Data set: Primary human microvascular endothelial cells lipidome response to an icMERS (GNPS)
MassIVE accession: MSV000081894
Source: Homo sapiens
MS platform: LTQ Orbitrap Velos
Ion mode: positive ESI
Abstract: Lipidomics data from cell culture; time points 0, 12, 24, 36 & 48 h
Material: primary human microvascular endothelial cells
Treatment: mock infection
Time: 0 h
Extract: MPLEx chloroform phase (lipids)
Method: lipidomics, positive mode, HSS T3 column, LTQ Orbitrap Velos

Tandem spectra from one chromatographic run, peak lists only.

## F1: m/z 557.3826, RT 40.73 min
123.0800  608
389.1860  1265
445.2480  9999
483.3030  409
501.3103  5825

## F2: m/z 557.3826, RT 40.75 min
292.3316  1404
445.3842  748
501.3239  9999
539.4146  3134
540.4982  3425
549.2910  814

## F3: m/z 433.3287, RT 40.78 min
85.1126  4084
99.0826  2118
127.1018  6830
141.1087  7592
149.0124  984
273.9598  401
275.1158  7597
289.1030  9999
293.1454  2243
307.1608  1885

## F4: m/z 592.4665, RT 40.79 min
104.1063  9999
184.0726  2123
592.4675  6332

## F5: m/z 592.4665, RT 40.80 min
184.0604  2584
515.3795  1062
531.2730  3369
532.4573  2190
533.4847  2530
534.5087  762
536.3351  2482
546.6396  1297
547.5104  1961
556.6743  708
573.7657  1917
574.5109  9999
575.4467  2879
577.3347  1229

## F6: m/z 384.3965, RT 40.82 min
310.3085  3078
323.3290  4663
324.3606  1863
328.3567  643
342.3717  584
366.3708  9999

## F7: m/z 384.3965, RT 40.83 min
323.3627  1496
366.3792  9999
367.3614  1238
384.3985  898

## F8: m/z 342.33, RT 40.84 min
296.3298  526
311.2926  9999
324.3604  492

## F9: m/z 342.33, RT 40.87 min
311.2990  9999
324.3538  1137
325.3208  2470

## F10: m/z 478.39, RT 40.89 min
433.3090  9999

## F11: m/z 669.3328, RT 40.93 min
340.0891  2223
356.4342  2394
557.4277  1367
583.6987  774
609.6370  615
611.6010  1161
613.4756  690
624.2873  2898
630.7615  1514
631.6848  1160
650.5953  1255
651.6594  7631
652.4393  9999
661.0853  626

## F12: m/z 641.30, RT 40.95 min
267.2270  7009
309.2629  1896
314.3555  2954
340.0466  2203
371.3661  1613
581.5750  1647
583.6445  2612
585.5988  2594
621.5298  1999
622.8868  1813
623.6987  9999
624.4508  8134
630.6104  2265
632.6951  2844

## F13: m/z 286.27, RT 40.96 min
120.8750  2163
138.8903  2070
160.9763  2188
161.8306  2714
177.0665  9999
251.0894  2347
263.9424  2422
268.2985  2856

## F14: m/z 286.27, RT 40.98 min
125.0934  1374
135.1500  1429
147.1106  860
169.1450  621
177.1940  1262
191.2025  631
198.1861  851
211.1142  1248
225.0945  990
240.3015  1234
241.2034  1346
244.2774  895
255.2531  1313
269.2042  9999

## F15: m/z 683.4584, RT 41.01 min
370.4237  1344
623.7149  613
624.6315  3022
666.2142  9999

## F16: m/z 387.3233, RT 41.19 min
173.1239  1072
201.1544  9999
217.0901  888
219.1342  1271
243.1525  1799
331.2501  856
369.3477  1364
370.3551  1103

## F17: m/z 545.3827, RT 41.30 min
275.1313  666
306.2556  1107
307.1794  839
459.3025  1083
461.3922  659
485.4443  729
487.4401  1319
489.3611  5610
500.4056  2063
502.3906  798
510.5080  972
513.3564  590
527.3801  9999
528.4222  2412

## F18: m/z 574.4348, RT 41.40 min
339.3073  926
420.3488  3037
462.3616  1047
473.1509  725
476.3637  837
487.3820  3840
511.2368  903
517.5244  723
518.4068  2291
529.3243  1224
539.3503  1130
555.5403  1420
556.5014  9999
557.3992  4467

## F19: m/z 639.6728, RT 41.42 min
314.3445  2480
369.3195  1210
509.5259  1189
528.4864  1329
576.6203  1456
581.6040  6142
582.6044  2185
583.3753  9999
584.4194  2754
621.5414  6664
622.6264  4768
624.4160  1125
631.9191  1135
639.6666  5082

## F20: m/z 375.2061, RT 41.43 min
263.0822  1708
319.1444  7089
375.2065  9999

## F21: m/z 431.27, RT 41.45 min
118.1220  605
314.3405  763
319.1443  1520
375.2065  9999
431.2706  1705

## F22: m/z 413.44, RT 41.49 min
245.1651  2185
255.2586  1775
269.2449  1416
273.2244  1369
283.1659  2187
287.2729  1804
301.1987  6771
312.9830  2058
357.3583  1374
366.4356  4483
367.4189  1965
371.3703  1559
395.3806  9999
396.3419  5285

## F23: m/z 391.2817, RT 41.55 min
71.0755  1452
113.0953  3288
148.9980  9999
167.0574  2225
261.0484  1588
279.1046  9398
335.2309  591
373.3858  1893

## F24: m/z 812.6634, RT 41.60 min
120.9654  691
184.0725  1400
207.9972  1836
319.1442  1631
326.3402  6567
375.2063  9999
431.2686  2846

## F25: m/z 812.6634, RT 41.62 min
326.3516  4167
431.2466  1294
487.3367  9999
627.5917  3735

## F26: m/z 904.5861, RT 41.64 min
287.0892  2937
617.8264  2732
639.5195  2817
645.5541  2898
719.5757  3955
813.6389  2861
817.6786  5873
818.6937  2585
846.8411  2571
860.8688  2534
869.7825  3811
878.4778  2776
886.6945  6088
887.9000  9999

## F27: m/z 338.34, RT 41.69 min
184.2079  476
212.2383  645
226.1774  693
268.2575  865
282.3552  660
303.3531  4204
320.3240  921
321.3621  9999

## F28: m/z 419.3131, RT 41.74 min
85.0783  1222
113.1270  464
141.1376  712
149.0071  4270
261.1506  657
275.0877  9999
289.1307  1211
293.1685  1606
307.2760  452
321.1819  527
363.2373  567
401.3401  2649
402.2541  462

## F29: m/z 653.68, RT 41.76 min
227.2454  2275
255.2166  2768
256.3032  521
283.2784  2198
284.2553  441
326.3629  5873
327.4012  9999
328.3757  5761
365.3061  468
367.4369  550
597.4509  691
607.3752  758
635.6285  1417
636.6268  877

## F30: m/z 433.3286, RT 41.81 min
85.1204  3672
99.1044  1687
127.0923  6249
141.1452  7226
149.0393  2012
275.1236  9999
289.1520  9149
293.1458  1863
307.1348  1621
415.3732  698

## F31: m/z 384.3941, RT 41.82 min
272.2952  420
310.3092  4167
323.3293  2900
324.3608  1202
342.3705  943
356.3815  418
366.3713  9999

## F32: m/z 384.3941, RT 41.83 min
323.3539  837
366.4102  9999
367.3086  1030

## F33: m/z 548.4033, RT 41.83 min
210.1844  4599
211.1877  1448
227.2109  848
376.3919  9999
394.4023  3281
474.3684  820
530.3937  400

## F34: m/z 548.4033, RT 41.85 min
210.1930  973
376.4543  446
394.4155  3147
530.4192  9999
531.4551  1203

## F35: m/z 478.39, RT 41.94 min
433.3180  9999
460.4435  963
461.3774  522

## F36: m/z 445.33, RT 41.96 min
132.1377  9999
149.0227  2679
149.0593  513
193.0853  991
314.3404  3804
333.2749  462
427.3531  539

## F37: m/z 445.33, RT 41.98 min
85.1051  1915
99.0906  1411
132.1104  6230
139.0894  8671
141.1142  5351
287.1009  3061
289.1468  4890
305.1854  1605
307.1395  9999
314.3180  7421
333.3667  1092
389.3173  1534
427.3564  6181
429.0923  2395

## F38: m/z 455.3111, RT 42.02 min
216.1726  2808
217.1574  1589
245.1805  1436
315.1173  2383
329.1966  2155
381.1736  1293
385.3362  1720
395.2968  1278
399.1862  6176
410.3127  1669
413.3367  5167
436.6847  4077
437.4204  9999
438.3644  3962

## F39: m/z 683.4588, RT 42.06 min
264.2635  3772
265.2047  1992
325.2476  838
370.3527  7436
502.6751  2202
503.5738  3515
520.6163  906
521.6538  1932
623.0463  1725
625.6740  922
647.5932  820
664.9448  1146
665.7098  6215
666.3361  9999

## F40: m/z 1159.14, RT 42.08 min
500.5138  3749
611.4114  4737
638.1914  2959
722.5820  4101
861.6925  3511
869.4664  3195
881.8607  6242
921.8819  2904
948.0485  4743
997.1578  4591
1004.8733  2912
1057.7306  3076
1100.1183  4138
1141.8077  9999

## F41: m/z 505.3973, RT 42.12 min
377.4542  502
417.4790  546
445.4430  681
447.3833  704
448.4809  1059
449.2695  4277
459.4944  936
460.4700  407
469.5441  1267
487.4519  9999
488.5191  1063
497.0222  528

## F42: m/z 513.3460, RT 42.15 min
401.2218  1828
457.2841  9999
513.3464  2004

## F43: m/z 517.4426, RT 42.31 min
363.3782  1809
405.3689  9999
445.4556  491
502.4703  1401

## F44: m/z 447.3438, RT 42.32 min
83.0853  710
85.0879  3005
99.0668  1269
141.1280  6113
149.0739  746
166.9649  968
289.0727  5205
307.1394  9999
391.2568  1095
429.3891  819

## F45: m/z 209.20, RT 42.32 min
100.1114  244
139.1225  150
149.0228  140
182.1897  225
209.2002  9999

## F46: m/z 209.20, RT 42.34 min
139.1565  953
149.0537  9545
166.1752  423
167.0830  5414
191.0603  9999

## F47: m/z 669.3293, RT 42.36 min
295.2824  5122
340.0510  2075
356.4325  2724
595.5932  640
612.7025  846
613.5169  1640
623.5508  1716
624.4483  6288
630.8328  2561
631.8085  956
632.8379  1009
635.5944  686
651.5658  9999
652.4377  7748

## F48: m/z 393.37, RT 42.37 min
95.0848  7192
97.1004  5414
109.1006  9506
111.1162  4987
113.0591  5307
123.1162  9657
137.1319  9999
151.1475  4296
155.1059  2773
165.1630  3794
179.1788  2712
183.1373  7358
375.3604  4030
393.3683  7499

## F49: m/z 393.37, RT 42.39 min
151.1040  676
165.1385  876
239.2265  676
249.2266  889
267.2310  1049
281.3245  1243
295.3009  766
309.2358  1528
323.2313  835
337.3310  912
347.3976  637
357.3653  1532
375.3462  9999
376.2433  2132

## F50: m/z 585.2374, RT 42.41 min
211.1684  1970
339.8657  857
381.2238  732
427.1888  461
472.4955  688
527.5581  659
528.4010  566
529.3552  2988
538.4521  1452
549.6305  451
550.3956  521
566.5906  1966
567.5290  6650
568.2018  9999

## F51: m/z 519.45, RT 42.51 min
363.3592  429
364.3748  1437
365.3957  1346
405.3672  867
406.3337  6246
407.3171  9999
447.4260  453
501.4762  3657
502.4376  423
504.4743  1827

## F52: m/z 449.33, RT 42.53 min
141.1321  1429
142.1392  1218
151.1316  1119
165.1006  983
290.2422  1135
291.2164  1872
307.2476  1089
308.2064  3210
309.1992  3613
391.3834  1814
392.2349  780
393.3540  992
413.4326  1097
431.3912  9999

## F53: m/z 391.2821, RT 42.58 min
71.0915  1477
113.1110  3081
148.9938  9999
167.0305  2206
261.0148  1756
279.1058  8681
335.2755  742
363.2135  822
373.3270  1747

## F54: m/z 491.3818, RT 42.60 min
123.0779  588
417.4280  520
431.5124  723
433.3862  1356
434.5279  534
435.3749  1666
445.4091  856
446.3825  966
455.4835  887
473.3976  9999
474.3160  700

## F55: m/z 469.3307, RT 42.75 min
227.1080  685
329.1686  9999
330.2760  1784
339.2304  764
357.3361  588
395.3994  548
409.1158  1260
413.2852  661
423.3665  659
450.4544  3661
451.4168  7385
452.4869  3266

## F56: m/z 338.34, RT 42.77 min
170.2166  266
198.2157  202
212.2151  456
226.2172  395
240.1731  436
254.2507  613
268.2979  374
282.3265  492
303.3757  2165
320.3268  510
321.3111  4836
338.3422  9999

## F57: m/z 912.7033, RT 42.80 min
227.1729  6777
255.1706  9999
283.1017  897
299.1749  433
359.1777  430
652.5468  1500
895.6193  788

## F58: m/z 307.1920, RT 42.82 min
85.0992  3054
149.0330  9184
167.0298  9999
223.1300  454
247.1786  418
249.2866  423
251.1493  1742
261.3235  459
289.2947  4563

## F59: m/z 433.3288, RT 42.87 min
85.1019  4453
99.1129  1721
127.0951  7118
141.0930  8139
149.0086  4743
195.0970  489
273.8387  423
275.0661  9999
289.0605  9447
293.1678  3911
307.1200  3767
415.4744  1700

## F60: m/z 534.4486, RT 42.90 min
266.3021  470
269.0651  506
447.5070  723
471.3479  451
474.5262  722
476.4142  994
477.4156  571
478.4146  1005
489.4605  613
498.5016  478
499.4209  914
502.5109  402
516.5864  9999
517.5394  2749

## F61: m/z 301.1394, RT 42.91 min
91.9656  240
131.1044  217
131.1479  208
132.1034  210
240.2306  1066
282.3134  377
301.1393  9999

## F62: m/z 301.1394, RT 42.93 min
147.0906  1220
161.2068  1465
179.2043  2197
191.2346  888
199.0087  1224
227.0541  1700
240.2770  7164
241.1576  2579
243.1472  898
245.2617  3347
255.1412  1370
271.2954  1642
273.1819  1317
283.2231  9999

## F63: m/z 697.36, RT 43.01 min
146.9811  873
514.4567  8910
638.4489  9999

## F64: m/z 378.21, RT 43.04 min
95.0849  6794
99.0441  6244
109.1009  6649
123.1166  9675
147.1069  4518
164.0167  5234
193.8494  4497
231.2619  4539
294.3126  9999
301.2610  4714
337.2307  4693

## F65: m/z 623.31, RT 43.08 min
267.2097  2563
322.0205  1372
511.2664  1232
567.3099  9999
605.7122  2118
606.3448  4150

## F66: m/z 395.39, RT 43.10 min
95.1321  560
123.1659  1273
149.1586  1775
151.1484  890
153.1107  660
167.2166  603
191.1702  2998
205.2334  716
233.2943  845
339.2509  1349
354.4000  630
359.4380  4687
377.3616  9999
378.3588  1603

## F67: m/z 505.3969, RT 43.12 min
223.1933  443
237.2586  637
365.2419  471
421.4960  447
445.4944  943
447.3885  1157
449.4409  1075
451.3690  502
459.5420  509
469.5742  980
477.4788  681
487.4233  9999
488.0248  933

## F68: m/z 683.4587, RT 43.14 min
314.3843  495
370.3935  2890
607.4767  428
625.5460  592
627.4678  571
638.4714  559
665.4012  2629
666.3056  9999

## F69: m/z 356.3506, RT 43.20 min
338.3900  1689
339.3656  9999

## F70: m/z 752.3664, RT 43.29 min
184.0343  9999
364.3943  1385
392.3621  1886
496.5806  677
497.4106  1869
498.4125  1001
567.4680  709
611.5945  2026
694.6052  978
707.6305  755
708.8203  662
717.7024  1532
734.6222  3437
735.6198  2051

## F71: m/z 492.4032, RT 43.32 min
437.2625  600
447.3755  1803
448.3223  9999
475.4187  2715

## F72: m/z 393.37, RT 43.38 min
95.0848  5898
97.1005  4145
109.1005  7904
111.1162  3486
113.0591  2788
123.1163  8090
137.1318  9774
151.1474  5024
165.1267  2558
165.1630  3864
179.1786  3073
183.1371  7714
375.3601  6196
393.3697  9999

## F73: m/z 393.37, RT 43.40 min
165.1393  712
239.1977  951
249.2187  858
253.1986  920
267.2087  1196
281.2506  1304
295.2780  1372
309.2874  1841
323.2932  954
337.3379  792
347.3705  987
357.3809  1081
375.3850  9999
376.3126  1478

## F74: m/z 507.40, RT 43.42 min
471.5118  1294
489.4905  9999
490.3803  478

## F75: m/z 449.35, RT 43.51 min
99.0677  3266
123.1162  1343
141.1032  9999
142.1379  8153
143.1234  1728
151.1328  844
289.0992  2228
290.1738  5751
291.1698  5947
307.2948  1791
308.1865  6313
309.1783  8734
413.4532  727
431.4301  7304

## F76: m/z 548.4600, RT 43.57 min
394.3941  1037
488.4115  529
493.2940  9999
530.4750  6152
531.4567  2566

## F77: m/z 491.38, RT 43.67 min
123.1267  841
431.4776  742
433.3922  924
435.3035  420
445.4166  582
446.4260  438
455.4144  739
463.5358  537
473.4810  9999
474.4604  1374

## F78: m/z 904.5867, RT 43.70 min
607.6751  4221
623.6136  2275
639.5344  2364
644.6848  3603
645.7245  4091
719.6742  4819
817.6210  9999
818.6483  1898
845.6838  3183
846.7642  2340
869.8110  4455
886.7386  6318
887.7093  7904
896.7046  2822

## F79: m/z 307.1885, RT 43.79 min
85.1021  2242
141.1439  2529
149.0214  9999
167.0198  4841
251.1283  564
289.1320  2973

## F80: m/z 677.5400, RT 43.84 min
184.0724  9999
185.0760  2932
186.0768  1346

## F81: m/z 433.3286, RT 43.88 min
85.0898  4179
99.0720  1972
127.0620  6425
141.0905  7475
148.9681  3144
275.1034  9486
289.0449  9999
293.1276  2049
307.1410  2180
415.3957  1451

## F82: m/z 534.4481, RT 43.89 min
347.4229  760
447.4339  1266
476.3716  542
478.0204  1187
479.4506  839
481.2119  610
489.5110  886
490.6555  660
498.3573  1042
499.5431  801
507.8098  589
516.5042  9999
517.4689  3720
519.7315  612

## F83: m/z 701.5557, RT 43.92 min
184.0258  9999
642.4349  1091
683.5826  1490

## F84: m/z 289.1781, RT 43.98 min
135.0721  1911
143.1705  637
193.0440  908
215.1638  760
225.1295  862
227.0821  2484
230.9392  1080
243.2169  1665
247.2271  1185
261.3085  529
267.8134  717
271.2641  9999
272.2381  1144
273.1571  1061

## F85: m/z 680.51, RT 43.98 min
184.0726  9999
185.0761  2778
186.0768  1310

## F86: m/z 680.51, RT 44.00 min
184.0523  9999
185.0150  3376
186.0512  1584
227.1606  589
556.5101  402
662.5045  669
663.5078  2333

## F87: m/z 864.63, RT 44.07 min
227.1500  7768
255.2447  9999
509.3464  415
679.6438  1072
846.7542  761
847.7162  2776

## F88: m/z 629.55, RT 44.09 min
271.2920  956
314.3729  1182
315.3341  1498
316.3565  578
341.3164  9999
342.3348  1467
345.3464  712
611.5593  1150
612.5836  425

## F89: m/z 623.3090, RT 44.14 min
267.2090  1509
321.9716  1026
511.2709  1166
567.2978  9999
605.6672  1202
606.3011  2732

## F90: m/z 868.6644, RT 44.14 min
227.1996  9682
255.2309  9999

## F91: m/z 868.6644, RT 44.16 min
227.1950  7270
255.2243  9999
283.2476  455
683.6932  631
850.7358  852
851.6874  590
